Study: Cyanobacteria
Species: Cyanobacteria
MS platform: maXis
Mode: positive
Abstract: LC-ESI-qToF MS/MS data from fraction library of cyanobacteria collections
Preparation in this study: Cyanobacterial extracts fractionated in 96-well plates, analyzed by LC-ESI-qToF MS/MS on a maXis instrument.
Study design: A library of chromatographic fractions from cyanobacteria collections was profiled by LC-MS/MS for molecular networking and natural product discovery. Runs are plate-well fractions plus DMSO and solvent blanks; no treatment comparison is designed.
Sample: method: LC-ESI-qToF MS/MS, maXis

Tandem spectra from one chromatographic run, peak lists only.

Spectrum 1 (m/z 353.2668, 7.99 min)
'109.028','658'|'141.964','608'|'220.935','924'|'226.948','949'|'293.118','684'|'307.181','646'|'308.876','658'|'313.740','709'|'314.292','658'|'331.300','1379'|'336.249','886'|'340.263','671'|'351.254','1431'|'353.265','10000'

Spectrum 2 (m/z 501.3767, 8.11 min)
'97.031','445'|'172.048','427'|'176.954','445'|'201.017','645'|'226.948','608'|'262.165','363'|'277.179','327'|'308.862','408'|'382.165','354'|'457.467','327'|'457.748','427'|'463.746','544'|'483.208','327'|'501.374','10000'

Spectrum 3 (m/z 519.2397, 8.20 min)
'199.119','5864'|'249.179','4934'|'295.193','5068'|'313.162','6533'|'326.160','4666'|'349.991','5732'|'493.486','5068'|'498.486','6001'|'516.378','3867'|'517.403','10000'

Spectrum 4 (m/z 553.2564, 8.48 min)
'172.945','646'|'278.891','594'|'279.121','554'|'307.108','567'|'312.286','554'|'335.114','528'|'413.299','528'|'413.760','634'|'419.185','1121'|'420.188','976'|'475.307','646'|'532.390','528'|'544.322','541'|'553.254','10000'

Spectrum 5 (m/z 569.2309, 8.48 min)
'158.969','759'|'173.018','701'|'226.059','1031'|'226.949','603'|'254.202','992'|'262.252','701'|'333.171','720'|'362.925','701'|'394.235','701'|'521.284','759'|'531.825','720'|'566.517','701'|'569.230','10000'

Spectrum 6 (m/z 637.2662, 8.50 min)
'430.917','327'|'477.231','348'|'478.236','289'|'491.207','1372'|'492.213','322'|'493.216','356'|'501.230','647'|'502.232','310'|'503.205','306'|'519.239','228'|'522.221','254'|'536.242','1531'|'537.246','730'|'637.266','10000'

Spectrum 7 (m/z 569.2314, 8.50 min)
'160.118','820'|'226.953','2070'|'273.006','859'|'284.900','703'|'288.908','859'|'294.935','938'|'363.114','684'|'385.269','918'|'412.191','723'|'430.916','762'|'525.245','781'|'529.381','684'|'548.519','820'|'569.233','10000'

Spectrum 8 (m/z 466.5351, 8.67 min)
'160.967','641'|'226.952','558'|'239.145','656'|'290.120','684'|'328.681','711'|'351.198','1339'|'357.199','572'|'358.200','572'|'399.207','572'|'430.285','837'|'430.798','656'|'442.149','572'|'464.299','1074'|'466.533','10000'

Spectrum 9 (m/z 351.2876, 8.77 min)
'158.966','540'|'237.220','430'|'245.171','476'|'285.851','467'|'305.694','457'|'311.293','695'|'313.301','1226'|'331.304','686'|'332.317','412'|'333.276','988'|'334.269','558'|'335.286','448'|'349.182','714'|'351.287','10000'

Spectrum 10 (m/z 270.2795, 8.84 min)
'60.952','332'|'111.114','300'|'112.927','324'|'134.936','276'|'158.956','379'|'163.999','316'|'181.119','292'|'192.138','284'|'203.144','427'|'224.911','419'|'250.301','403'|'251.118','387'|'267.151','308'|'270.280','10000'

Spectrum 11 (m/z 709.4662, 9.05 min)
'206.085','655'|'226.950','2141'|'423.320','655'|'432.236','920'|'438.161','850'|'460.401','655'|'494.570','743'|'570.356','797'|'659.445','673'|'661.210','850'|'685.951','673'|'707.441','903'|'707.487','708'|'709.469','10000'

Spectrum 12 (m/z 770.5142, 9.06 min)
'226.952','696'|'273.139','428'|'430.909','690'|'498.907','412'|'580.463','651'|'581.455','417'|'622.462','751'|'681.502','729'|'682.508','629'|'697.502','412'|'735.480','440'|'753.487','1007'|'767.504','412'|'770.513','10000'

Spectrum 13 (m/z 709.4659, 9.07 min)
'226.951','569'|'240.237','482'|'301.129','482'|'320.869','493'|'494.562','460'|'572.369','493'|'667.419','569'|'705.440','493'|'705.491','613'|'706.507','460'|'706.971','602'|'707.477','482'|'707.518','460'|'709.465','10000'

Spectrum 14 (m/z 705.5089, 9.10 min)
'226.954','5083'|'282.152','1693'|'348.247','1896'|'362.926','2258'|'393.288','1896'|'430.915','2864'|'453.098','1693'|'498.903','1733'|'514.215','1976'|'629.451','1733'|'639.840','1814'|'667.415','2419'|'703.407','1814'|'705.501','10000'

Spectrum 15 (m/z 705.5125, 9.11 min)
'158.961','1780'|'226.960','2739'|'288.918','1494'|'313.292','1531'|'362.955','1602'|'363.922','1886'|'466.526','2170'|'556.260','1637'|'608.333','1566'|'667.429','1494'|'672.630','1815'|'682.323','1566'|'703.408','2491'|'705.510','10000'

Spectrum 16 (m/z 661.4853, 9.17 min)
'205.052','840'|'226.952','988'|'344.188','883'|'358.227','861'|'381.298','861'|'415.267','840'|'461.221','840'|'463.262','819'|'496.267','883'|'521.812','861'|'546.177','840'|'549.540','1407'|'658.391','903'|'661.485','10000'

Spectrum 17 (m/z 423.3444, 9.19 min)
'148.961','937'|'197.058','614'|'241.192','660'|'288.918','1183'|'313.208','614'|'323.245','584'|'359.249','614'|'375.260','784'|'395.212','645'|'404.229','584'|'405.338','599'|'421.299','584'|'423.344','10000'

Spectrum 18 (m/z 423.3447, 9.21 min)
'155.098','548'|'182.899','449'|'192.964','548'|'219.916','515'|'221.937','482'|'244.984','537'|'247.207','449'|'288.926','723'|'336.252','580'|'340.824','493'|'382.185','449'|'394.754','526'|'421.325','635'|'423.346','10000'

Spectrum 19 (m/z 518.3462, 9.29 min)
'190.052','4443'|'194.990','4221'|'221.064','5112'|'226.950','5444'|'276.084','8223'|'296.333','5225'|'369.712','4443'|'382.850','4333'|'385.229','5889'|'424.221','4778'|'447.307','4666'|'515.350','6558'|'515.390','5776'|'518.346','10000'

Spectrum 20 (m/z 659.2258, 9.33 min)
'226.948','800'|'299.136','764'|'442.874','1136'|'469.197','781'|'485.180','1954'|'499.186','1083'|'501.198','1172'|'526.178','1722'|'527.186','941'|'537.212','1083'|'540.827','870'|'573.239','817'|'623.274','781'|'659.228','10000'

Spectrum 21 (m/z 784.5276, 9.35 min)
'187.098','728'|'226.951','803'|'291.169','714'|'594.466','1070'|'636.475','787'|'654.482','1442'|'693.498','743'|'695.513','1858'|'705.496','1129'|'707.278','714'|'749.480','936'|'750.510','1293'|'767.505','1174'|'784.529','10000'

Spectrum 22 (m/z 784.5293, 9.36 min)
'226.950','390'|'636.483','357'|'637.480','381'|'654.485','488'|'693.506','328'|'695.512','817'|'696.523','505'|'705.490','349'|'711.518','365'|'723.507','316'|'749.491','989'|'750.500','681'|'768.504','517'|'784.527','10000'

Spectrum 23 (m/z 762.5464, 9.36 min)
'149.055','2205'|'239.242','836'|'265.214','784'|'275.206','930'|'293.210','4963'|'310.231','930'|'310.255','920'|'328.252','1379'|'334.236','1285'|'346.256','1212'|'405.238','836'|'744.543','2654'|'745.535','1076'|'762.547','10000'

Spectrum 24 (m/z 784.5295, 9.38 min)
'576.453','214'|'594.472','323'|'595.468','222'|'636.473','648'|'654.496','407'|'695.516','839'|'696.521','900'|'697.523','352'|'749.491','438'|'750.510','340'|'766.508','212'|'767.500','836'|'768.499','241'|'784.529','10000'

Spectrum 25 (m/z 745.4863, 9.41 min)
'127.042','419'|'158.964','561'|'226.948','447'|'353.238','348'|'385.229','454'|'415.230','348'|'494.564','362'|'564.479','490'|'569.453','426'|'569.538','327'|'582.882','334'|'709.381','426'|'726.190','369'|'745.484','10000'

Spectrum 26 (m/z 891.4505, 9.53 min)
'226.954','1079'|'270.984','1141'|'583.255','1774'|'589.161','844'|'625.438','1191'|'665.439','894'|'763.361','1092'|'793.363','894'|'805.379','881'|'845.397','1848'|'846.410','1538'|'873.440','1489'|'889.438','1116'|'891.451','10000'

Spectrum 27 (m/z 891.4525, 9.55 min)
'226.952','995'|'270.983','1254'|'583.252','1641'|'617.189','840'|'625.442','840'|'763.369','1344'|'764.376','930'|'804.405','1072'|'805.371','1150'|'845.419','1835'|'846.403','1085'|'873.444','969'|'888.554','1409'|'891.453','10000'

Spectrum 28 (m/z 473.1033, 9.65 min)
'116.052','2102'|'172.115','4255'|'175.949','729'|'178.049','662'|'208.067','695'|'263.143','729'|'268.023','712'|'289.034','646'|'316.085','745'|'378.281','795'|'439.792','861'|'471.104','9370'|'471.373','1705'|'473.102','10000'

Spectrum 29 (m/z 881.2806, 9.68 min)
'116.053','417'|'128.140','351'|'172.115','1859'|'173.116','440'|'174.111','389'|'226.950','545'|'270.022','595'|'286.035','378'|'471.105','10000'|'472.108','2460'|'473.102','5967'|'474.103','1464'|'475.099','1481'|'877.457','373'

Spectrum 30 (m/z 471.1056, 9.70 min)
'107.971','220'|'116.052','710'|'128.143','314'|'172.115','2440'|'173.122','469'|'174.118','245'|'268.025','400'|'270.025','596'|'286.035','898'|'288.028','237'|'396.166','237'|'467.535','355'|'468.540','612'|'471.105','10000'

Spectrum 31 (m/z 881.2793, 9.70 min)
'128.145','552'|'144.068','349'|'172.115','1562'|'226.951','632'|'269.140','421'|'286.033','901'|'288.040','509'|'420.818','320'|'471.104','10000'|'471.498','305'|'472.109','2632'|'473.101','4993'|'474.105','1133'|'475.099','1207'

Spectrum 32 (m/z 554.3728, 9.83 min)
'214.051','1092'|'218.104','843'|'225.861','1265'|'265.164','1016'|'333.178','747'|'352.892','881'|'385.265','824'|'424.673','786'|'537.365','804'|'540.567','728'|'543.892','1053'|'551.883','747'|'552.390','958'|'554.368','10000'

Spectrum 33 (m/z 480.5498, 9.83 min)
'175.111','879'|'228.276','1187'|'267.083','901'|'270.323','791'|'371.157','769'|'398.117','923'|'480.547','10000'

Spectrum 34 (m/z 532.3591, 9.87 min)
'166.091','517'|'177.122','597'|'188.112','468'|'226.948','1055'|'254.147','856'|'265.168','627'|'276.166','1035'|'364.702','508'|'395.229','587'|'521.369','856'|'521.860','517'|'529.871','607'|'530.426','916'|'532.359','10000'

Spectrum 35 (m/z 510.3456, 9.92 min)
'116.056','340'|'232.129','340'|'364.204','280'|'384.742','298'|'484.255','376'|'499.363','441'|'499.840','280'|'500.836','352'|'507.871','686'|'508.114','310'|'508.386','292'|'508.581','6738'|'508.661','423'|'510.347','10000'

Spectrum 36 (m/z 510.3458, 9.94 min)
'142.936','629'|'188.109','461'|'256.286','358'|'270.320','374'|'299.311','390'|'304.891','366'|'449.331','350'|'471.792','406'|'493.416','358'|'499.845','350'|'500.866','414'|'507.817','414'|'508.581','10000'|'510.346','9883'

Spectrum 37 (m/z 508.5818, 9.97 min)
'184.896','938'|'188.104','708'|'209.007','761'|'210.959','690'|'233.134','708'|'256.295','850'|'284.295','743'|'306.893','920'|'334.822','743'|'449.803','726'|'469.792','743'|'492.550','814'|'506.387','974'|'508.581','10000'

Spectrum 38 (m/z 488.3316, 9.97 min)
'158.969','853'|'224.100','932'|'226.948','980'|'273.144','727'|'276.159','679'|'350.207','774'|'351.199','711'|'391.360','711'|'400.814','743'|'476.915','727'|'477.845','1011'|'485.364','743'|'486.309','790'|'488.332','10000'

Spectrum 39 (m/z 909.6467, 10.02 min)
'131.092','970'|'226.954','2664'|'227.987','921'|'241.114','855'|'313.270','938'|'409.113','773'|'430.909','1332'|'566.905','938'|'634.880','1135'|'771.895','855'|'842.211','839'|'906.724','789'|'907.422','970'|'909.645','10000'

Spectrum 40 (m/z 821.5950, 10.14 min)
'133.084','880'|'221.122','980'|'259.206','920'|'273.141','820'|'310.915','820'|'331.339','780'|'337.929','880'|'377.236','820'|'430.922','1120'|'523.586','820'|'524.829','860'|'753.527','800'|'777.086','1060'|'821.593','10000'

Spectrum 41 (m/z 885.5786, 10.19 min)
'226.951','503'|'322.876','439'|'411.472','439'|'413.263','1981'|'414.273','828'|'494.565','5669'|'495.299','10000'|'495.565','1996'|'496.303','1875'|'496.568','424'|'496.702','396'|'497.302','439'|'497.580','417'|'885.571','467'

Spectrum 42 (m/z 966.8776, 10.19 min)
'226.950','1205'|'339.915','762'|'442.162','940'|'491.552','851'|'492.547','905'|'494.566','10000'|'495.299','6064'|'495.568','4788'|'496.302','1241'|'496.572','1259'|'638.224','780'|'851.490','851'|'940.877','798'|'966.878','1046'

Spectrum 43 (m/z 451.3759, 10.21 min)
'93.034','685'|'226.954','553'|'228.233','527'|'249.914','962'|'259.016','474'|'264.267','501'|'293.926','619'|'320.067','487'|'356.665','659'|'381.298','474'|'385.182','501'|'413.266','3162'|'414.268','1251'|'451.374','10000'

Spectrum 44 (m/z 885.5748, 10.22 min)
'226.950','1273'|'282.951','942'|'332.165','892'|'335.970','859'|'413.270','1207'|'414.270','1025'|'417.001','760'|'453.383','810'|'494.568','10000'|'495.308','2429'|'495.569','2991'|'496.570','826'|'632.189','744'|'681.709','760'

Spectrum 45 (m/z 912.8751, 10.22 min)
'137.132','861'|'226.948','2045'|'269.172','705'|'362.920','1002'|'444.974','818'|'522.596','10000'|'523.600','2935'|'524.601','1580'|'525.566','635'|'704.951','635'|'733.279','663'|'842.667','578'|'909.670','1340'|'910.685','691'

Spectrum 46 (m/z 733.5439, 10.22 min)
'203.184','1056'|'293.172','959'|'299.197','979'|'305.183','1017'|'329.089','959'|'339.280','845'|'362.924','1017'|'494.559','1152'|'523.598','1497'|'729.546','864'|'731.346','845'|'731.468','941'|'731.991','864'|'733.543','10000'

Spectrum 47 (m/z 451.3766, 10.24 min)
'107.966','620'|'228.233','440'|'236.237','767'|'301.170','604'|'409.185','669'|'413.263','1648'|'414.265','424'|'436.409','571'|'448.381','750'|'451.374','10000'

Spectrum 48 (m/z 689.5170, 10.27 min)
'158.969','776'|'261.083','934'|'263.030','811'|'267.145','670'|'392.333','741'|'494.252','652'|'534.239','882'|'622.419','706'|'654.252','1005'|'686.437','1799'|'686.520','864'|'686.822','847'|'687.444','670'|'689.516','10000'

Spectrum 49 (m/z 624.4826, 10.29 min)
'179.142','743'|'184.891','1146'|'259.132','666'|'263.123','696'|'290.283','681'|'341.354','805'|'358.359','681'|'561.200','681'|'581.797','851'|'583.324','696'|'620.901','789'|'622.371','1455'|'622.510','1346'|'624.484','10000'

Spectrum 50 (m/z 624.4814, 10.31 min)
'200.955','825'|'216.926','754'|'226.955','1438'|'277.146','842'|'337.234','702'|'340.359','1649'|'488.763','667'|'501.223','667'|'522.584','667'|'607.472','632'|'617.914','719'|'620.589','632'|'622.638','684'|'624.482','10000'

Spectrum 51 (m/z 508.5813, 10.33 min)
'226.957','582'|'256.260','313'|'326.847','281'|'344.979','263'|'404.157','300'|'414.786','356'|'465.330','288'|'470.392','313'|'471.788','281'|'474.303','300'|'492.559','269'|'499.363','269'|'506.570','306'|'508.584','10000'

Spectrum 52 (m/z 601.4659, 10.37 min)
'184.902','667'|'203.133','651'|'226.950','1085'|'267.109','790'|'330.278','682'|'362.940','945'|'531.338','620'|'537.439','729'|'570.346','620'|'598.903','620'|'599.324','620'|'599.376','760'|'599.453','713'|'601.464','10000'

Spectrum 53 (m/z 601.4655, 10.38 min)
'158.970','1194'|'199.147','677'|'226.952','1500'|'304.964','726'|'310.806','581'|'358.336','661'|'362.924','984'|'424.910','710'|'430.902','774'|'468.791','613'|'489.370','629'|'536.917','839'|'597.897','710'|'601.464','10000'

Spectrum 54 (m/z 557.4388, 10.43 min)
'216.930','468'|'280.072','615'|'294.938','427'|'321.005','385'|'407.922','353'|'436.688','418'|'473.172','385'|'514.338','443'|'519.840','385'|'534.835','443'|'554.372','1190'|'554.870','1001'|'555.372','1050'|'557.439','10000'

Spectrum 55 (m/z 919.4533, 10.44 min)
'226.952','5898'|'284.295','4199'|'369.181','4199'|'378.927','4299'|'430.901','4500'|'473.925','5400'|'498.900','7798'|'540.207','4600'|'605.284','4800'|'851.457','10000'|'853.440','4299'|'898.893','4299'|'917.481','5898'|'919.451','8901'

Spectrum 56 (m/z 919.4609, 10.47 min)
'226.949','5166'|'288.999','2981'|'446.895','2981'|'466.545','6489'|'492.099','2715'|'532.380','2781'|'582.868','2715'|'724.414','3047'|'840.751','2847'|'851.452','5098'|'852.468','5098'|'855.822','2847'|'917.640','3245'|'919.464','10000'

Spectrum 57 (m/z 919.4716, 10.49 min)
'149.024','3057'|'158.961','4888'|'164.048','2778'|'226.950','10000'|'294.939','2778'|'362.926','5444'|'495.567','2722'|'565.952','2556'|'765.770','2666'|'789.988','3389'|'851.441','3445'|'853.454','3057'|'917.577','3110'|'919.480','7944'

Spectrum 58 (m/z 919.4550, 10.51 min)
'158.965','3677'|'163.154','3750'|'198.976','3088'|'226.951','10000'|'270.990','4192'|'447.901','3308'|'549.348','3750'|'583.254','3235'|'658.785','3088'|'753.875','3970'|'782.819','3308'|'847.324','3308'|'851.459','4338'|'867.740','4854'

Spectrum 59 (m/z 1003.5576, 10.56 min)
'226.953','1311'|'362.920','1628'|'467.410','1078'|'498.309','1015'|'506.227','994'|'522.599','3806'|'524.832','1184'|'644.293','1543'|'659.357','1967'|'935.572','10000'|'936.573','8647'|'937.570','2178'|'938.565','1099'|'1000.770','1015'

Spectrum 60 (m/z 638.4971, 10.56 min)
'90.978','707'|'178.068','818'|'226.952','1776'|'272.188','676'|'283.263','598'|'291.098','629'|'295.153','598'|'337.222','660'|'362.922','1116'|'498.894','629'|'635.408','786'|'636.511','723'|'636.913','629'|'638.495','10000'

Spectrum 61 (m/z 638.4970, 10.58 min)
'136.063','707'|'158.968','1202'|'226.949','1309'|'311.123','681'|'362.925','2056'|'482.269','574'|'536.615','574'|'593.813','694'|'618.400','641'|'618.598','654'|'635.508','908'|'635.849','627'|'636.390','587'|'638.496','10000'

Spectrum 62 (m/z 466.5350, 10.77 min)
'158.963','218'|'171.000','148'|'226.950','186'|'230.905','144'|'238.245','138'|'242.287','135'|'362.936','154'|'386.363','144'|'401.296','205'|'421.349','231'|'463.271','189'|'463.309','173'|'464.347','231'|'466.535','10000'

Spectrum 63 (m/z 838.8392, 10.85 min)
'158.961','2124'|'226.953','10000'|'273.143','1593'|'362.927','1239'|'430.912','1283'|'524.853','1040'|'566.890','1681'|'613.282','952'|'613.390','1172'|'634.872','1549'|'701.895','974'|'703.861','1704'|'739.253','1017'|'771.570','1062'

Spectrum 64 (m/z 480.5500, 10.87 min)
'195.076','291'|'226.958','617'|'226.988','284'|'239.150','437'|'243.944','298'|'254.006','409'|'254.285','333'|'278.187','367'|'282.325','305'|'341.127','319'|'441.290','291'|'452.949','291'|'478.535','305'|'480.550','10000'

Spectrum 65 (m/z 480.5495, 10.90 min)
'206.042','439'|'254.282','497'|'262.127','601'|'270.320','474'|'320.004','416'|'322.859','416'|'381.287','416'|'391.081','439'|'413.267','497'|'441.302','428'|'442.296','555'|'465.510','555'|'478.970','428'|'480.552','10000'

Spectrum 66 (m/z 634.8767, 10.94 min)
'158.965','1814'|'226.953','9053'|'294.944','2268'|'332.830','1072'|'362.928','10000'|'430.915','8516'|'431.919','2474'|'432.914','1010'|'441.924','928'|'498.902','1484'|'499.893','1382'|'566.887','2020'|'631.448','1216'|'632.524','1031'

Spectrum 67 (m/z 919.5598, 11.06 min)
'158.961','3806'|'226.950','10000'|'273.154','2183'|'363.933','2183'|'413.092','2133'|'505.344','2183'|'678.986','2588'|'682.504','2437'|'789.990','2488'|'828.766','2539'|'847.422','2183'|'851.721','2742'|'854.669','2234'|'919.561','3909'

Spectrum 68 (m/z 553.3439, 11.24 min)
'259.123','622'|'270.330','712'|'278.078','660'|'291.111','648'|'441.219','751'|'497.278','10000'|'498.189','583'|'498.282','2085'|'499.284','1904'|'538.303','984'|'550.627','1761'|'550.708','544'|'551.346','1062'|'551.595','764'

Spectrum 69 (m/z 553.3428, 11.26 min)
'254.289','238'|'386.161','221'|'441.212','638'|'442.217','463'|'485.955','225'|'496.866','200'|'497.278','10000'|'498.282','3372'|'499.285','1069'|'500.293','309'|'508.342','280'|'550.629','204'|'551.628','396'

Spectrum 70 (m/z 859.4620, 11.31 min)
'226.952','3481'|'319.226','1329'|'362.923','1456'|'522.598','1541'|'566.882','1371'|'583.258','1709'|'583.319','1984'|'584.249','1477'|'603.217','1287'|'615.498','1309'|'631.487','1350'|'632.504','1519'|'856.664','1984'|'859.456','10000'

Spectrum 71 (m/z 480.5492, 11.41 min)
'254.289','522'|'255.232','508'|'255.289','580'|'256.279','638'|'256.311','595'|'259.911','537'|'287.003','668'|'394.433','522'|'441.305','1277'|'447.076','871'|'465.518','537'|'466.399','551'|'478.272','653'|'480.549','10000'

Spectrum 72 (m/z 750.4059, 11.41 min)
'222.874','808'|'226.956','1141'|'274.102','729'|'477.111','745'|'494.556','935'|'495.572','745'|'632.440','729'|'655.337','792'|'709.378','10000'|'710.382','6831'|'711.379','6323'|'712.389','1886'|'713.382','824'|'747.843','2140'

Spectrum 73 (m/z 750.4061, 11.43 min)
'226.948','715'|'273.131','508'|'321.254','539'|'494.565','984'|'693.352','695'|'695.349','622'|'709.380','10000'|'710.385','6064'|'711.381','7026'|'712.380','3574'|'713.392','798'|'746.841','912'|'747.849','984'|'750.398','601'

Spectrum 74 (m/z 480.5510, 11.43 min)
'200.954','548'|'226.948','1021'|'242.287','436'|'243.941','610'|'256.301','461'|'273.134','498'|'404.445','448'|'420.283','473'|'432.265','498'|'441.312','498'|'464.518','448'|'467.384','461'|'478.472','623'|'480.548','10000'

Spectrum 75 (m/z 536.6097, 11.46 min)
'197.222','733'|'200.954','867'|'221.118','750'|'230.928','800'|'256.259','1100'|'325.180','950'|'401.915','817'|'404.949','950'|'420.797','767'|'492.558','1300'|'495.309','717'|'534.584','717'|'534.831','717'|'536.611','10000'

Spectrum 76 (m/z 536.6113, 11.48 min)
'133.983','528'|'140.148','494'|'142.941','1571'|'155.068','595'|'200.965','651'|'254.284','561'|'265.978','595'|'329.222','539'|'330.842','494'|'510.219','595'|'533.375','797'|'533.851','898'|'534.575','1370'|'536.611','10000'

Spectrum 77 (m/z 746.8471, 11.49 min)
'226.951','298'|'273.142','428'|'346.342','273'|'347.359','209'|'522.595','212'|'693.341','450'|'694.341','288'|'695.341','270'|'709.379','10000'|'710.383','3901'|'711.375','1449'|'743.553','227'|'744.590','219'|'746.840','266'

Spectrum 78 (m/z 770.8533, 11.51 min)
'158.966','3062'|'185.037','1519'|'226.950','6543'|'313.271','2196'|'362.925','3389'|'473.068','1355'|'476.336','1262'|'497.306','10000'|'498.310','2477'|'498.902','2500'|'517.278','5186'|'566.887','1262'|'567.896','1799'|'768.677','2056'

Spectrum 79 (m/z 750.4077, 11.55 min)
'693.348','331'|'709.381','10000'|'710.385','4407'|'711.380','4199'|'712.384','1727'|'713.383','416'|'750.412','272'

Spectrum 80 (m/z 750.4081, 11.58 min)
'693.348','295'|'709.381','10000'|'710.383','3811'|'711.380','4302'|'712.382','1666'|'713.385','281'|'750.406','293'

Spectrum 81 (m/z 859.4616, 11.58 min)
'226.955','564'|'321.177','360'|'583.256','2556'|'584.248','767'|'603.224','872'|'604.222','800'|'605.218','596'|'628.489','1114'|'709.370','374'|'855.668','551'|'856.661','623'|'856.864','360'|'856.934','367'|'859.464','10000'

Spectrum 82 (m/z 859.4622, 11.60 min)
'226.951','635'|'270.987','350'|'301.212','357'|'321.190','384'|'329.026','391'|'583.250','1489'|'584.257','748'|'603.223','985'|'604.223','522'|'628.487','338'|'855.673','459'|'856.670','522'|'857.661','628'|'859.462','10000'

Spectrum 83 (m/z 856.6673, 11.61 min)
'117.066','1398'|'226.950','2037'|'270.986','2465'|'294.957','1493'|'362.918','1967'|'430.910','1422'|'583.249','10000'|'584.254','2014'|'603.222','2369'|'604.219','2014'|'628.489','2725'|'651.868','1588'|'741.582','1777'|'854.684','1896'

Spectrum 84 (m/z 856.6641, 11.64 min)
'226.953','2837'|'243.951','2764'|'270.986','2181'|'290.785','1927'|'362.922','2000'|'491.813','2291'|'580.291','1854'|'583.254','10000'|'584.254','3855'|'603.217','9526'|'604.219','4219'|'628.491','3601'|'629.556','2073'|'856.672','2727'

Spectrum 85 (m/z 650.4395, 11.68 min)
'145.928','814'|'189.158','833'|'282.315','1111'|'362.920','814'|'395.180','1825'|'396.229','972'|'465.341','893'|'538.585','833'|'603.507','1031'|'607.219','833'|'613.379','853'|'647.442','1528'|'648.419','1746'|'650.439','10000'

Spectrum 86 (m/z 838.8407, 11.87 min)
'158.967','3155'|'226.952','10000'|'294.939','1899'|'362.928','3450'|'430.913','6068'|'566.889','6684'|'581.236','2353'|'614.510','2459'|'634.878','4384'|'635.871','2033'|'702.868','4651'|'703.862','2487'|'770.844','2862'|'835.473','2808'

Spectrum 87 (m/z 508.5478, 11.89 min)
'138.125','532'|'144.137','471'|'158.963','701'|'170.964','496'|'256.264','1705'|'257.266','846'|'284.294','1415'|'298.324','568'|'326.340','447'|'466.980','520'|'505.318','762'|'505.416','508'|'506.324','568'|'508.555','10000'

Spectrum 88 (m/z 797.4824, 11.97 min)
'158.963','1598'|'226.953','2261'|'263.130','916'|'320.866','955'|'362.921','1365'|'384.223','1033'|'430.912','1248'|'446.879','936'|'494.566','1169'|'691.939','975'|'794.712','936'|'795.475','1111'|'795.661','1053'|'797.478','10000'

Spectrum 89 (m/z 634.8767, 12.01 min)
'158.967','4277'|'160.970','1498'|'226.950','5288'|'227.957','1191'|'282.316','1263'|'294.941','2112'|'362.927','7778'|'379.192','1119'|'430.916','10000'|'431.912','2040'|'498.905','2274'|'566.876','2003'|'632.432','2581'|'632.566','1553'

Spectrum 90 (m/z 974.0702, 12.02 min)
'226.951','3491'|'362.923','1849'|'416.197','786'|'430.912','1099'|'494.567','10000'|'495.569','4905'|'498.910','820'|'566.894','1519'|'702.863','908'|'835.445','1012'|'837.461','1449'|'864.480','820'|'970.622','890'|'971.751','1082'

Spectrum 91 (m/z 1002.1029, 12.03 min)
'226.952','1996'|'353.235','1091'|'362.926','1793'|'480.519','1072'|'494.566','1183'|'522.597','10000'|'523.599','5303'|'732.419','1127'|'797.483','2754'|'838.488','1276'|'864.495','1072'|'865.473','1405'|'917.581','1220'|'998.454','1127'
